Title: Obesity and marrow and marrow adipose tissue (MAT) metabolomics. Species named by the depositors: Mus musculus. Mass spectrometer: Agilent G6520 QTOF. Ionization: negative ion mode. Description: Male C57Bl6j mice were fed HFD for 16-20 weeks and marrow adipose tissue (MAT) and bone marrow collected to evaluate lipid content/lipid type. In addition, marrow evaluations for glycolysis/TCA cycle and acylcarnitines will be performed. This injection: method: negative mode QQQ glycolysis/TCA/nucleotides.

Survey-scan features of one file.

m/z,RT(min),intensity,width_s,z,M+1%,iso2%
103.005,17.62,4.2e3,9,-,-,-
292.895,17.62,3.7e3,14,-,-,-
345.092,17.62,2.7e3,8,1,21,47
327.018,17.62,2.3e3,11,-,-,-
232.926,17.63,2.7e4,26,-,-,-
207.016,17.63,1.8e4,9,1,8,-
288.915,17.63,9.5e3,13,1,16,14
364.892,17.63,4.5e3,13,1,22,49
310.990,17.63,2.3e3,10,-,-,-
286.914,17.65,1.8e4,26,-,-,-
210.933,17.65,8.8e3,29,-,-,-
233.926,17.65,4.4e3,28,-,-,-
310.904,17.65,3.7e3,13,-,-,-
234.924,17.67,4.5e3,25,-,-,-
209.936,17.67,2.5e3,26,-,-,-
96.970,17.70,1.6e4,16,-,-,-
138.982,17.70,6.7e3,10,-,-,-
229.014,17.71,8.2e4,8,1,6,2
306.992,17.71,7.8e3,10,1,13,-
459.034,17.71,7.8e3,8,-,-,-
384.970,17.73,8.7e3,10,1,17,-
270.968,17.73,6.8e3,9,-,-,-
444.939,17.73,2.1e3,7,-,-,-
462.948,17.75,3.3e3,12,1,26,-
171.008,17.78,1.1e5,9,1,4,-
401.028,17.78,1.4e4,7,1,14,-
464.915,17.78,2.2e3,6,-,-,-
326.965,17.80,2.8e4,7,-,-,-
343.023,17.80,2.1e4,6,1,8,-
212.964,17.80,1.1e4,8,1,10,-
404.942,17.80,5.6e3,7,1,22,17
386.934,17.80,5.4e3,5,1,29,-
327.964,17.80,4.6e3,9,-,-,-
78.960,17.80,2.4e3,12,-,-,-
489.044,17.81,4.0e3,8,1,17,-
328.961,17.81,3.4e3,8,-,-,-
194.908,17.81,3.2e3,28,1,20,-
437.061,17.81,2.6e3,8,-,-,-
431.039,17.83,1.5e4,7,1,13,4
414.980,17.83,5.2e3,11,-,-,-
259.025,17.85,1.0e5,12,1,7,3
265.045,17.85,1.7e4,10,-,-,-
519.055,17.85,8.4e3,7,1,16,-
461.049,17.85,6.1e3,7,1,10,-
344.990,17.85,2.6e3,7,-,-,-
525.075,17.85,2.5e3,9,-,-,-
422.968,17.85,2.3e3,8,1,18,-
337.002,17.86,1.0e4,10,1,12,-
268.977,17.86,3.7e3,6,-,-,-
455.100,17.86,3.4e3,16,1,24,-
300.980,17.86,3.4e3,9,-,-,-
316.983,17.86,2.9e3,16,-,-,-
168.992,17.86,2.3e3,9,-,-,-
555.086,17.86,2.3e3,7,-,-,-
356.993,17.88,2.6e4,6,1,11,9
549.066,17.88,1.1e4,8,1,17,-
363.011,17.88,4.8e3,7,-,-,-
289.035,17.90,1.2e5,9,1,8,3
387.003,17.90,2.5e4,6,1,12,-
367.012,17.90,1.1e4,7,-,-,-
174.942,17.90,6.8e3,5,-,-,-
579.076,17.90,6.0e3,6,1,21,-
348.908,17.90,4.4e3,8,-,-,-
346.994,17.90,3.2e3,11,-,-,-
252.917,17.91,1.3e4,6,1,10,15
374.999,17.91,2.7e3,10,-,-,-
330.987,17.91,2.6e3,9,-,-,-
199.001,17.93,2.6e3,8,-,-,-
444.988,17.95,4.1e3,8,1,22,-
366.928,17.96,1.0e4,8,-,-,-
198.956,17.96,4.2e3,15,-,-,-
444.910,17.96,2.2e3,7,1,32,-
367.927,17.96,2.1e3,7,-,-,-
288.951,17.98,3.2e4,8,1,16,9
287.954,17.98,7.5e3,5,-,-,-
348.916,17.98,3.0e3,6,-,-,-
365.932,17.98,2.7e3,6,-,-,-
270.942,18.00,6.8e3,10,-,-,-
297.826,18.05,2.3e3,19,-,-,-
268.904,18.16,2.5e3,20,-,-,-
330.922,18.16,2.2e3,28,-,-,-
345.093,18.18,3.5e3,18,-,-,-
346.878,18.20,2.1e3,19,-,-,-
366.899,18.23,2.9e3,8,-,-,-
346.059,18.34,2.7e5,9,1,13,2
361.078,18.34,4.1e4,9,-,-,-
693.124,18.34,1.5e4,7,1,29,7
424.037,18.34,1.5e4,9,1,18,8
404.017,18.34,6.7e3,9,1,21,-
360.077,18.34,5.7e3,9,-,-,-
502.014,18.34,4.6e3,7,1,27,17
368.042,18.34,3.4e3,9,-,-,-
715.106,18.34,2.1e3,7,1,33,-
406.021,18.36,5.7e3,10,1,21,-
165.021,18.36,5.2e3,12,1,18,-
708.143,18.36,4.3e3,7,1,19,-
439.055,18.36,2.4e3,9,-,-,-
121.031,18.38,5.5e3,10,1,10,-
330.927,18.54,2.4e3,10,-,-,-
325.022,18.56,6.2e3,55,-,-,-
558.069,18.59,4.2e3,150,-,-,-
257.823,18.59,3.2e3,57,-,-,-
513.300,18.69,2.6e3,96,-,-,-
370.872,18.71,2.1e3,93,1,30,-
287.915,18.73,4.7e3,107,-,-,-
288.913,18.76,1.3e4,106,-,-,-
268.903,18.79,2.3e3,58,1,19,-
310.905,18.81,5.4e3,111,-,-,-
529.295,18.83,2.2e3,60,-,-,-
292.894,18.86,5.9e3,111,-,-,-
232.927,18.91,3.7e4,136,-,-,-
286.914,18.91,2.6e4,135,-,-,-
364.892,18.91,6.2e3,110,-,-,-
162.840,18.96,6.7e3,110,-,-,-
160.843,18.96,6.6e3,112,-,-,-
164.837,18.96,2.4e3,54,-,-,-
209.936,18.98,3.2e3,135,-,-,-
339.037,18.98,2.3e3,56,-,-,-
489.282,18.99,6.2e3,555,1,29,-
255.825,18.99,3.1e3,96,-,-,-
470.260,19.01,3.0e3,56,-,-,-
210.934,19.02,1.3e4,136,-,-,-
345.093,19.02,3.9e3,53,-,-,-
501.270,19.02,2.8e3,143,-,-,-
488.287,19.04,3.6e3,248,-,-,-
327.020,19.04,3.0e3,57,-,-,-
444.244,19.04,2.7e3,140,-,-,-
311.910,19.04,2.3e3,78,-,-,-
233.926,19.06,6.3e3,136,-,-,-
503.280,19.06,4.9e3,242,-,-,-
366.890,19.06,3.4e3,109,-,-,-
208.936,19.07,2.8e4,137,-,-,-
530.323,19.07,2.4e3,218,-,-,-
487.286,19.09,1.1e4,590,-,-,-
312.910,19.11,5.4e3,121,-,-,-
274.054,19.12,2.9e3,54,-,-,-
314.908,19.14,2.3e3,95,-,-,-
505.282,19.16,2.3e3,45,-,-,-
234.924,19.21,6.5e3,112,-,-,-
362.054,19.34,1.8e5,9,1,13,2
440.031,19.34,9.7e3,9,1,21,-
725.113,19.34,7.5e3,7,1,29,9
420.012,19.34,4.5e3,11,1,19,61
384.036,19.36,5.3e3,9,-,-,-
194.908,19.37,4.4e3,19,-,-,-
134.895,19.39,5.3e3,44,-,-,-
136.893,19.42,2.1e3,44,-,-,-
433.299,19.72,4.0e3,306,-,-,-
345.093,19.79,3.6e3,34,-,-,-
396.868,19.80,2.8e3,94,-,-,-
336.901,19.82,6.5e3,124,-,-,-
327.020,19.87,2.6e3,17,-,-,-
360.984,19.99,2.4e3,9,1,16,-
275.020,20.00,1.4e5,8,1,7,3
297.002,20.00,9.3e3,8,-,-,-
551.045,20.00,6.6e3,7,1,17,-
316.976,20.00,6.2e3,8,1,12,-
378.993,20.02,2.6e3,12,-,-,-
311.910,20.10,2.2e3,10,-,-,-
345.092,20.12,3.0e3,9,1,22,48
450.950,20.27,2.3e3,16,-,-,-
378.994,20.28,5.4e3,16,-,-,-
742.073,20.30,2.3e5,9,1,26,7
620.024,20.30,1.3e5,9,1,19,5
372.973,20.30,2.6e4,18,1,20,12
309.508,20.30,1.2e4,9,2,19,-
371.977,20.30,6.3e3,16,-,-,-
802.038,20.30,5.6e3,12,1,35,14
820.049,20.30,3.3e3,10,1,46,-
753.063,20.32,2.3e3,9,2,67,-
764.054,20.33,3.2e4,8,1,27,6
147.031,20.33,4.5e3,13,-,-,-
362.052,20.33,4.0e3,5,-,-,-
346.060,20.33,2.6e3,7,-,-,-
824.018,20.33,2.5e3,5,-,-,-
85.031,20.33,2.1e3,13,-,-,-
197.041,20.35,6.5e4,13,-,-,-
293.999,20.35,1.2e4,14,-,-,-
301.016,20.35,8.5e3,13,1,11,-
425.096,20.35,3.5e3,13,1,23,-
642.006,20.35,3.3e3,6,1,17,-
780.026,20.35,2.9e3,8,1,26,-
300.019,20.35,2.4e3,12,-,-,-
822.021,20.35,2.3e3,9,-,-,-
191.021,20.37,3.6e5,13,1,7,2
294.996,20.37,4.5e4,14,1,14,7
111.010,20.37,3.8e4,13,1,6,1
411.081,20.37,9.1e3,15,1,21,10
129.020,20.37,8.1e3,13,1,8,-
87.010,20.37,2.2e3,13,-,-,-
173.008,20.38,7.8e3,21,-,-,-
116.027,20.38,7.6e3,13,-,-,-
410.085,20.40,2.3e3,17,-,-,-
196.980,20.50,4.0e3,8,-,-,-
160.843,20.58,1.4e4,6,-,-,-
162.840,20.58,1.3e4,6,-,-,-
195.812,20.58,6.7e3,9,-,-,-
164.837,20.58,4.6e3,6,-,-,-
199.807,20.58,4.2e3,15,-,-,-
184.987,20.60,6.2e3,9,-,-,-
